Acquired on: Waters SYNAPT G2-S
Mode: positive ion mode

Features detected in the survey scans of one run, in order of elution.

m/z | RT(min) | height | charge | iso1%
182.673 | 13.57 | 5.1e2 | - | -
115.344 | 13.59 | 6.7e2 | - | -
115.603 | 13.59 | 6.0e2 | - | -
115.236 | 13.59 | 5.1e2 | - | -
182.639 | 13.59 | 5.1e2 | - | -
114.067 | 13.59 | 5.0e2 | - | -
114.180 | 13.59 | 4.9e2 | - | -
114.101 | 13.61 | 6.9e2 | - | -
182.692 | 13.61 | 6.8e2 | - | -
182.811 | 13.61 | 6.3e2 | - | -
182.758 | 13.61 | 5.7e2 | - | -
114.155 | 13.61 | 4.8e2 | - | -
182.654 | 13.61 | 4.7e2 | - | -
115.220 | 13.61 | 4.7e2 | - | -
182.770 | 13.61 | 4.5e2 | - | -
182.599 | 13.61 | 4.4e2 | - | -
182.132 | 13.61 | 4.3e2 | - | -
115.727 | 13.62 | 7.1e2 | - | -
115.328 | 13.62 | 6.6e2 | - | -
115.477 | 13.62 | 4.1e2 | - | -
114.130 | 13.64 | 7.7e2 | - | -
180.359 | 13.64 | 6.3e2 | - | -
114.148 | 13.64 | 5.5e2 | - | -
115.858 | 13.64 | 5.4e2 | - | -
115.741 | 13.66 | 4.7e2 | - | -
115.910 | 13.66 | 4.5e2 | - | -
115.279 | 13.66 | 4.1e2 | - | -
115.646 | 13.67 | 5.1e2 | - | -
180.595 | 13.67 | 4.3e2 | - | -
115.770 | 13.69 | 6.4e2 | - | -
182.627 | 13.69 | 4.1e2 | - | -
115.820 | 13.71 | 4.6e2 | - | -
115.672 | 13.71 | 4.4e2 | - | -
236.149 | 13.79 | 5.2e2 | - | -
313.138 | 13.79 | 4.2e2 | - | -
115.785 | 13.79 | 4.2e2 | - | -
283.128 | 13.81 | 6.4e2 | - | -
189.179 | 13.81 | 6.2e2 | - | -
254.102 | 13.91 | 9.2e2 | 1 | 13
156.065 | 13.93 | 4.6e2 | - | -
758.218 | 13.94 | 1.5e3 | 1 | 77
126.055 | 13.94 | 1.1e3 | 1 | 15
835.236 | 13.96 | 6.5e2 | 1 | 49
486.502 | 13.98 | 7.0e2 | - | -
832.237 | 14.01 | 1.6e3 | 1 | 79
117.102 | 14.01 | 7.1e2 | - | -
514.533 | 14.04 | 1.9e3 | 1 | 40
100.076 | 14.04 | 1.8e3 | - | -
240.268 | 14.09 | 9.8e2 | - | -
172.153 | 14.18 | 4.6e2 | - | -
759.227 | 14.19 | 8.3e2 | - | -
832.248 | 14.36 | 4.2e2 | 1 | 79
458.472 | 14.43 | 7.2e2 | - | -
760.210 | 14.43 | 5.4e2 | - | -
551.629 | 14.51 | 5.3e2 | - | -
610.185 | 14.63 | 8.0e2 | 1 | 60
834.237 | 14.65 | 4.9e2 | - | -
550.627 | 14.66 | 1.2e3 | - | -
686.199 | 14.81 | 8.2e2 | 1 | 53
832.238 | 14.88 | 7.3e2 | - | -
551.634 | 14.88 | 5.1e2 | - | -
758.219 | 14.95 | 1.2e3 | - | -
610.182 | 14.98 | 1.1e3 | - | -
686.200 | 15.23 | 9.2e2 | 1 | 51
834.237 | 15.23 | 5.8e2 | 1 | 53
611.185 | 15.27 | 7.0e2 | - | -
710.210 | 15.27 | 5.5e2 | - | -
612.181 | 15.32 | 6.5e2 | - | -
758.219 | 15.38 | 1.2e3 | - | -
751.229 | 15.40 | 4.1e2 | 1 | 50
685.201 | 15.42 | 1.1e3 | - | -
761.212 | 15.42 | 4.2e2 | - | -
760.217 | 15.47 | 8.9e2 | - | -
710.195 | 15.49 | 4.2e2 | 1 | 48
759.219 | 15.57 | 1.1e3 | 1 | 46
208.169 | 15.57 | 6.4e2 | - | -
268.301 | 15.65 | 5.3e2 | - | -
362.370 | 15.65 | 4.8e2 | - | -
684.200 | 15.67 | 1.7e3 | - | -
760.225 | 15.76 | 5.5e2 | - | -
611.182 | 15.77 | 6.0e2 | - | -
459.474 | 15.77 | 4.9e2 | - | -
208.169 | 15.90 | 6.2e2 | - | -
686.206 | 15.90 | 5.8e2 | - | -
686.190 | 15.99 | 4.1e2 | - | -
710.204 | 16.02 | 6.0e2 | - | -
751.232 | 16.06 | 5.2e2 | - | -
459.474 | 16.09 | 5.1e2 | - | -
760.217 | 16.13 | 5.8e2 | - | -
612.179 | 16.13 | 5.1e2 | - | -
759.223 | 16.17 | 6.3e2 | - | -
124.087 | 16.22 | 6.4e2 | - | -
759.215 | 16.22 | 6.4e2 | - | -
751.226 | 16.46 | 4.6e2 | - | -
176.875 | 16.51 | 7.3e2 | - | -
306.306 | 16.66 | 4.6e2 | - | -
285.337 | 16.69 | 6.8e2 | - | -
686.199 | 16.78 | 6.1e2 | - | -
799.246 | 16.78 | 4.2e2 | - | -
100.076 | 16.80 | 6.0e2 | - | -
610.187 | 16.85 | 4.9e2 | - | -
459.474 | 16.90 | 5.7e2 | - | -
208.170 | 16.93 | 6.2e2 | - | -
686.205 | 16.93 | 4.1e2 | - | -
610.180 | 17.03 | 6.3e2 | - | -
515.536 | 17.10 | 6.9e2 | - | -
375.214 | 17.13 | 5.6e2 | - | -
759.224 | 17.13 | 4.6e2 | 1 | 29
684.205 | 17.18 | 9.0e2 | - | -
759.215 | 17.18 | 5.8e2 | - | -
100.076 | 17.28 | 5.9e2 | - | -
686.205 | 17.33 | 4.5e2 | - | -
375.214 | 17.40 | 6.1e2 | - | -
376.931 | 17.42 | 4.6e2 | - | -
710.200 | 17.45 | 4.8e2 | - | -
832.236 | 17.47 | 4.8e2 | - | -
486.501 | 17.50 | 8.7e2 | - | -
126.022 | 17.53 | 1.2e3 | - | -
136.940 | 17.57 | 5.1e2 | - | -
125.026 | 17.58 | 1.5e3 | - | -
404.990 | 17.58 | 4.2e2 | - | -
268.298 | 17.58 | 4.2e2 | - | -
262.979 | 17.60 | 4.3e2 | - | -
268.301 | 17.60 | 4.2e2 | - | -
338.969 | 17.62 | 7.9e2 | - | -
833.238 | 17.62 | 5.1e2 | - | -
731.133 | 17.62 | 4.2e2 | - | -
278.952 | 17.64 | 1.1e3 | - | -
294.928 | 17.64 | 4.7e2 | - | -
225.009 | 17.67 | 2.1e3 | - | -
142.035 | 17.69 | 1.8e3 | - | -
227.007 | 17.69 | 7.0e2 | - | -
436.942 | 17.72 | 7.6e2 | - | -
515.536 | 17.72 | 6.5e2 | - | -
758.223 | 17.72 | 5.6e2 | - | -
129.139 | 17.82 | 4.5e2 | - | -
124.087 | 17.87 | 4.2e2 | - | -
307.012 | 17.87 | 4.1e2 | - | -
760.217 | 17.94 | 5.1e2 | 1 | 31
496.950 | 17.96 | 5.6e2 | - | -
257.969 | 17.96 | 4.6e2 | - | -
144.032 | 17.97 | 6.9e2 | - | -
226.010 | 18.05 | 8.1e2 | - | -
285.042 | 18.05 | 6.7e2 | - | -
112.112 | 18.05 | 4.9e2 | - | -
307.011 | 18.05 | 4.6e2 | - | -
383.000 | 18.07 | 5.1e2 | - | -
266.035 | 18.09 | 4.6e2 | - | -
834.234 | 18.14 | 4.3e2 | - | -
323.990 | 18.19 | 4.4e2 | - | -
301.018 | 18.21 | 6.0e2 | - | -
459.473 | 18.21 | 5.1e2 | - | -
143.031 | 18.28 | 2.1e3 | - | -
832.244 | 18.28 | 4.2e2 | - | -
322.989 | 18.32 | 1.6e3 | - | -
101.009 | 18.32 | 9.1e2 | - | -
760.214 | 18.34 | 5.0e2 | - | -
751.230 | 18.36 | 5.1e2 | - | -
758.219 | 18.37 | 8.3e2 | - | -
382.997 | 18.39 | 8.3e2 | - | -
285.334 | 18.48 | 7.8e2 | - | -
556.964 | 18.48 | 4.7e2 | 1 | 30
404.990 | 18.48 | 4.3e2 | - | -
686.200 | 18.49 | 5.3e2 | - | -
480.977 | 18.53 | 6.9e2 | 1 | 39
760.218 | 18.59 | 5.1e2 | - | -
496.954 | 18.61 | 8.0e2 | 1 | 23
710.204 | 18.61 | 7.7e2 | - | -
685.201 | 18.64 | 7.6e2 | - | -
104.992 | 18.68 | 5.7e2 | - | -
832.236 | 18.71 | 5.2e2 | - | -
102.968 | 18.73 | 6.9e2 | - | -
258.997 | 18.74 | 4.7e2 | - | -
198.976 | 18.80 | 6.8e2 | - | -
420.969 | 18.81 | 1.2e3 | - | -
398.975 | 18.86 | 1.7e3 | - | -
834.237 | 18.86 | 4.2e2 | - | -
487.504 | 18.88 | 4.0e2 | - | -
285.332 | 18.89 | 4.3e2 | - | -
323.993 | 18.93 | 4.2e2 | - | -
301.019 | 18.96 | 6.1e2 | - | -
262.981 | 18.98 | 6.9e2 | - | -
399.975 | 18.98 | 4.5e2 | - | -
257.967 | 19.01 | 1.2e3 | 1 | 30
459.473 | 19.01 | 5.4e2 | - | -
260.957 | 19.06 | 8.1e2 | - | -
758.223 | 19.06 | 7.3e2 | 1 | 76
496.954 | 19.13 | 9.7e2 | - | -
214.953 | 19.14 | 1.2e3 | - | -
268.300 | 19.18 | 4.8e2 | - | -
436.939 | 19.20 | 5.6e2 | - | -
572.942 | 19.20 | 4.5e2 | - | -
760.220 | 19.21 | 6.3e2 | 1 | 64
258.996 | 19.21 | 4.1e2 | - | -
399.977 | 19.25 | 5.1e2 | 1 | 40
436.944 | 19.45 | 5.1e2 | - | -
550.625 | 19.45 | 4.5e2 | - | -
362.368 | 19.46 | 6.1e2 | - | -
685.198 | 19.52 | 4.5e2 | - | -
515.540 | 19.53 | 4.5e2 | - | -
